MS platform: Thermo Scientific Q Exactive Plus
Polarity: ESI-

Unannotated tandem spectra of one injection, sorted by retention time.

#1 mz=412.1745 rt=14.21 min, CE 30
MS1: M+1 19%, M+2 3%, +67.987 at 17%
m/z	RA
118.151	5
121.030	30
305.176	36
345.169	73
389.159	100
390.164	9

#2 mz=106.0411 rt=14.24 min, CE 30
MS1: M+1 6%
m/z	RA
50.938	13
60.578	15
67.962	100
77.845	14
97.439	53

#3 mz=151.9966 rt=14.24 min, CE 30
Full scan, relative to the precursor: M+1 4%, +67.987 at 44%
m/z	RA
70.625	44
80.063	38
84.991	100
92.309	40
97.128	40

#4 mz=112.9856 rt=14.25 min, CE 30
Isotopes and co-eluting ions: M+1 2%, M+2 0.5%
m/z	RA
74.522	85
104.915	100

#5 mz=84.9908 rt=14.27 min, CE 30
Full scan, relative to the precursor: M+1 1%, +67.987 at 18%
m/z	RA
51.568	23
59.615	25
64.546	24
68.560	49
68.563	100
70.528	22
70.759	25

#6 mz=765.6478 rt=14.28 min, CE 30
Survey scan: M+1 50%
m/z	RA
252.141	26
345.117	26
382.046	29
719.615	87
765.643	100

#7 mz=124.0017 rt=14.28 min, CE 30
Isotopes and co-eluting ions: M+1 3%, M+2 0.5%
m/z	RA
51.268	78
66.350	94
97.441	100

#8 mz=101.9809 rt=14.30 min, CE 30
m/z	RA
50.449	86
55.748	84
80.810	90
97.440	100

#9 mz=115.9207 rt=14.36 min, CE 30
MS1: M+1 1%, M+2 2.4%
m/z	RA
54.231	11
61.000	13
67.774	100
70.599	12
97.441	53

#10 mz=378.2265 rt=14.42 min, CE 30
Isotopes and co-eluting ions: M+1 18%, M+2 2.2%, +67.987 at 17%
m/z	RA
72.993	6
112.986	7
267.198	3
269.212	100
271.229	6
291.196	4
307.189	3
309.205	81
310.209	4
311.168	3
311.221	95
312.224	4
323.184	6
327.219	2
353.195	39
355.166	4
355.211	87
356.216	6

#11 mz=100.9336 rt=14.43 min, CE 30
m/z	RA
50.751	84
69.217	83
74.506	100
77.496	93
82.175	80
98.516	87

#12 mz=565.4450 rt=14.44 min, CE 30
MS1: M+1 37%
m/z	RA
101.036	2
225.223	39
226.226	2
271.198	4
271.204	2
271.228	100
271.258	2
272.233	6
286.319	2
565.447	43

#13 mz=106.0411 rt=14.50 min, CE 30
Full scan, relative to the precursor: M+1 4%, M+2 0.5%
m/z	RA
50.313	43
59.729	32
66.993	38
69.049	74
69.053	100
70.654	47
97.439	74

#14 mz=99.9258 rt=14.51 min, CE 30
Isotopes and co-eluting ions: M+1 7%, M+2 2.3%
m/z	RA
72.993	1
83.930	1
99.926	100

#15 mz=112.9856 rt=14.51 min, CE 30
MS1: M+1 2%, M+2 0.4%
m/z	RA
74.767	100

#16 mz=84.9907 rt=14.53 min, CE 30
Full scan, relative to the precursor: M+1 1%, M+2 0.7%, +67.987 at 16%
m/z	RA
50.440	60
52.804	67
70.457	100
78.427	75

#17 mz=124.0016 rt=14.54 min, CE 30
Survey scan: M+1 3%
m/z	RA
52.136	90
54.194	77
59.041	87
102.565	100

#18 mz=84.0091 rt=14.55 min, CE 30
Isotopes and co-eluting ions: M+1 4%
m/z	RA
63.741	27
84.009	100

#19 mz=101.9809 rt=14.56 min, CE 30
m/z	RA
50.568	100
67.777	70
74.884	78
91.570	65

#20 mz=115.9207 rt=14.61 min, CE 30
m/z	RA
55.718	96
73.789	100

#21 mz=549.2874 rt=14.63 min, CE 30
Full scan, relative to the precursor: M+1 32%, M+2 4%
m/z	RA
70.917	2
81.938	3
96.960	58
166.149	2
481.300	100
482.301	11
549.286	40

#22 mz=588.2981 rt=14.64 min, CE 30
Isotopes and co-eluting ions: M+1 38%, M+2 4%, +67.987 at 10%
m/z	RA
55.922	6
94.974	3
96.960	45
104.078	4
118.943	7
122.016	4
479.283	37
480.288	8
481.299	51
482.305	9
503.282	100
503.352	6
504.285	12
547.272	43
554.178	4

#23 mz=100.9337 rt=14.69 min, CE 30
m/z	RA
62.705	100

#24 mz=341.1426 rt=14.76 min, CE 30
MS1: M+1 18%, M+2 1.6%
m/z	RA
90.056	1
99.926	28
100.934	2
115.921	14
116.928	49
117.929	2
117.936	1
297.153	1
311.130	1
314.051	1
329.145	3
341.143	100

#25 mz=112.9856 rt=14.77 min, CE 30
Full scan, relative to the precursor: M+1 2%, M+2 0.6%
m/z	RA
66.404	90
70.007	100

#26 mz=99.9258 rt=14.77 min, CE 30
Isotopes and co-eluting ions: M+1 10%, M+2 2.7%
m/z	RA
62.894	1
70.004	1
99.926	100

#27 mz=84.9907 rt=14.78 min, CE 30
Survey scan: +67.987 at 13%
m/z	RA
50.542	84
60.232	87
63.919	82
70.456	100

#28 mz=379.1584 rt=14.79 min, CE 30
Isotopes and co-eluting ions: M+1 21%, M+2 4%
m/z	RA
99.926	45
100.927	2
100.934	4
115.921	20
116.928	57
117.929	1
117.937	1
311.175	1
335.171	1
367.162	1
375.126	2
379.158	100

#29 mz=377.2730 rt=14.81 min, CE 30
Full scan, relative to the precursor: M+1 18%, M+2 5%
m/z	RA
56.031	31
66.983	37
97.931	70
113.926	45
114.934	100
168.918	37
301.975	31

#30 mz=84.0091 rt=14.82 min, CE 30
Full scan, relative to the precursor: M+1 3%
m/z	RA
75.666	34
84.009	100

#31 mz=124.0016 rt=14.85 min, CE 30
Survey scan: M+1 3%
m/z	RA
60.480	82
81.213	82
84.610	86
103.412	100

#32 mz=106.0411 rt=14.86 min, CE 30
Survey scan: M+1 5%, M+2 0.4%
m/z	RA
51.758	19
67.785	22
68.291	100
90.851	20
97.436	23
97.441	65

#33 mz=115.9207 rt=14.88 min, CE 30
m/z	RA
85.281	89
95.522	100
103.402	87

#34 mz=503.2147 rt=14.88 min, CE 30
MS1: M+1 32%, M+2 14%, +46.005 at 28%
m/z	RA
55.912	1
55.915	6
56.026	1
65.888	1
200.173	1
219.051	2
286.231	1
329.067	1
419.121	10
420.125	2
437.129	1
487.185	9
488.181	2
503.215	100

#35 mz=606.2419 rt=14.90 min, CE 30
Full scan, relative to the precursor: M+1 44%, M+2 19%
m/z	RA
84.009	100
128.066	2
224.110	2
237.903	2
361.132	5
503.215	34
504.217	5

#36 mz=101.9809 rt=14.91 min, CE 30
m/z	RA
54.154	83
75.097	81
76.825	96
85.411	82
95.453	79
98.339	100

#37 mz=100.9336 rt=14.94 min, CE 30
m/z	RA
53.388	82
69.106	71
78.420	89
84.030	87
85.124	79
97.440	100

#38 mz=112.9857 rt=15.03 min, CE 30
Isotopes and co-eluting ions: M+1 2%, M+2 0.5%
m/z	RA
56.659	89
71.652	90
71.694	89
81.433	91
89.884	100

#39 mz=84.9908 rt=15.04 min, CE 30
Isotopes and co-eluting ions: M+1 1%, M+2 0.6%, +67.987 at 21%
m/z	RA
59.655	52
69.972	64
70.457	100
72.185	54

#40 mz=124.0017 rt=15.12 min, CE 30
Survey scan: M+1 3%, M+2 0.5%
m/z	RA
63.882	92
63.971	92
64.702	100
83.619	100
117.491	94

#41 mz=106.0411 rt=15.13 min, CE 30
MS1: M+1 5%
m/z	RA
53.005	96
54.922	79
58.075	83
59.082	78
65.974	78
67.983	86
70.022	65
78.935	79
85.084	78
88.960	77
90.070	69
91.070	68
93.105	91
95.921	72
98.929	100
103.856	67

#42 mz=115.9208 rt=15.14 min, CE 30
m/z	RA
58.220	73
77.062	90
84.078	100

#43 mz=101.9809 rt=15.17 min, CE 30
m/z	RA
57.986	87
70.617	100

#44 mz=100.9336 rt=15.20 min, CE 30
m/z	RA
63.296	76
65.741	94
69.242	98
69.809	84
84.047	79
90.297	100
95.962	83

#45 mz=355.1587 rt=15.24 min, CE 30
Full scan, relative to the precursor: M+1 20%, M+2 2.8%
m/z	RA
70.007	1
88.040	1
99.926	22
100.934	2
115.921	14
116.929	42
117.929	1
117.937	2
147.137	1
311.172	2
325.149	1
343.159	3
355.159	100

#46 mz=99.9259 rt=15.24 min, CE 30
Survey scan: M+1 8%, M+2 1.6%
m/z	RA
68.855	2
97.441	1
99.926	100

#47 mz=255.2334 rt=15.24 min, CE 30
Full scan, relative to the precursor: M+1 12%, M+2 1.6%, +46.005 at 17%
m/z	RA
82.089	1
255.233	100

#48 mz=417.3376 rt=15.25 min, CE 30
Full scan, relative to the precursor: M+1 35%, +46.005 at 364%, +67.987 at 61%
m/z	RA
417.220	1
417.338	100

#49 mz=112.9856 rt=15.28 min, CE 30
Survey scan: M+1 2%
m/z	RA
70.580	81
79.894	83
89.302	100
90.093	90
102.642	97

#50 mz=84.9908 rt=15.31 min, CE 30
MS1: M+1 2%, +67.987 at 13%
m/z	RA
55.894	90
70.456	100

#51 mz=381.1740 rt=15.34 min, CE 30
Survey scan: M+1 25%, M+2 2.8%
m/z	RA
67.913	2
84.939	2
99.926	49
100.933	6
115.921	22
116.928	86
117.928	2
347.680	2
369.171	3
381.174	100

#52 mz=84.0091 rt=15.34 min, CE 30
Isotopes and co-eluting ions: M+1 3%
m/z	RA
50.648	100
50.806	90
67.043	92
68.762	91
70.488	94
70.492	100
82.076	78

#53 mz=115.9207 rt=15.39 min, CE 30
m/z	RA
50.073	67
50.902	73
51.042	100
51.993	78
52.963	87
55.039	80
56.048	79
57.970	83
60.025	73
64.893	77
71.908	83
71.918	81
88.046	75
99.855	79
106.904	76
107.907	89
108.948	78

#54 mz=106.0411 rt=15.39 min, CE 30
m/z	RA
51.374	95
73.274	100

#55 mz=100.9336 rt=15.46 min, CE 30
m/z	RA
50.005	99
50.467	90
56.725	80
61.950	82
63.867	100
72.510	92
73.024	83
74.868	92
79.386	91

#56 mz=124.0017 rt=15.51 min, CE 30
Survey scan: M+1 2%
m/z	RA
54.855	100
72.031	95
91.438	92
119.799	92

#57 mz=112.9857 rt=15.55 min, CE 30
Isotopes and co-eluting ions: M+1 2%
m/z	RA
53.260	84
53.605	92
56.098	91
61.570	73
87.218	85
107.791	100
109.902	88

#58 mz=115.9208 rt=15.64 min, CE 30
m/z	RA
57.861	80
69.506	92
77.531	85
109.925	100
110.351	82
111.555	85
112.342	85

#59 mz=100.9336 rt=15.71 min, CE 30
m/z	RA
76.298	100
83.742	86

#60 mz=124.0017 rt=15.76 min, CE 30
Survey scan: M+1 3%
m/z	RA
55.069	92
63.603	90
67.349	100
90.127	80

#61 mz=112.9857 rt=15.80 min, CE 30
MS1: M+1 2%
m/z	RA
56.228	100
67.598	87
79.307	86

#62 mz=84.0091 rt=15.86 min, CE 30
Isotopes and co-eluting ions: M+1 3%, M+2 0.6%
m/z	RA
56.213	34
67.641	32
70.490	40
70.806	33
74.059	29
84.009	100

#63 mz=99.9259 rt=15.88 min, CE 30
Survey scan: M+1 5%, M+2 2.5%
m/z	RA
70.622	1
72.993	3
99.926	100

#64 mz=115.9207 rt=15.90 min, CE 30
m/z	RA
57.345	74
62.086	100
64.320	100
98.635	80

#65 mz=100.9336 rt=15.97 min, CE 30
m/z	RA
89.231	100

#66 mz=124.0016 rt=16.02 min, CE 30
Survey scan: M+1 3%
m/z	RA
52.098	85
62.128	98
66.792	82
77.001	100
106.488	92
115.338	96

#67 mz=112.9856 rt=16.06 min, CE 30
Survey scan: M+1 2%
m/z	RA
55.716	81
76.206	82
77.416	86
89.633	95
97.439	95
100.081	93
105.192	100

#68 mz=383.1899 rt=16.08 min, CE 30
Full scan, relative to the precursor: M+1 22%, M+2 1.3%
m/z	RA
67.995	13
84.939	4
99.926	54
100.933	7
115.921	31
116.929	100
117.929	4
150.047	2
245.062	2
253.254	3
296.857	2
353.179	3
368.884	2
371.191	4
383.190	82

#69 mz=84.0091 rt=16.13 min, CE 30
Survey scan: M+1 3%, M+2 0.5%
m/z	RA
70.490	58
84.009	100

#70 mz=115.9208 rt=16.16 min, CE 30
m/z	RA
51.396	83
53.250	81
65.087	100
103.159	89

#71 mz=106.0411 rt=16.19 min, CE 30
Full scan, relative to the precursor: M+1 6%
m/z	RA
51.163	88
51.607	79
66.655	79
82.151	88
89.433	100

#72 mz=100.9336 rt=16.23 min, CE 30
m/z	RA
56.446	80
59.181	100
89.347	79
93.283	96

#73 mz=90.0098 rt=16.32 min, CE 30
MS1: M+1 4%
m/z	RA
52.507	91
60.762	91
68.928	100
86.953	87
87.636	86

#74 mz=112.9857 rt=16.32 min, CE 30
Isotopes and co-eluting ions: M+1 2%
m/z	RA
56.465	100
65.543	93
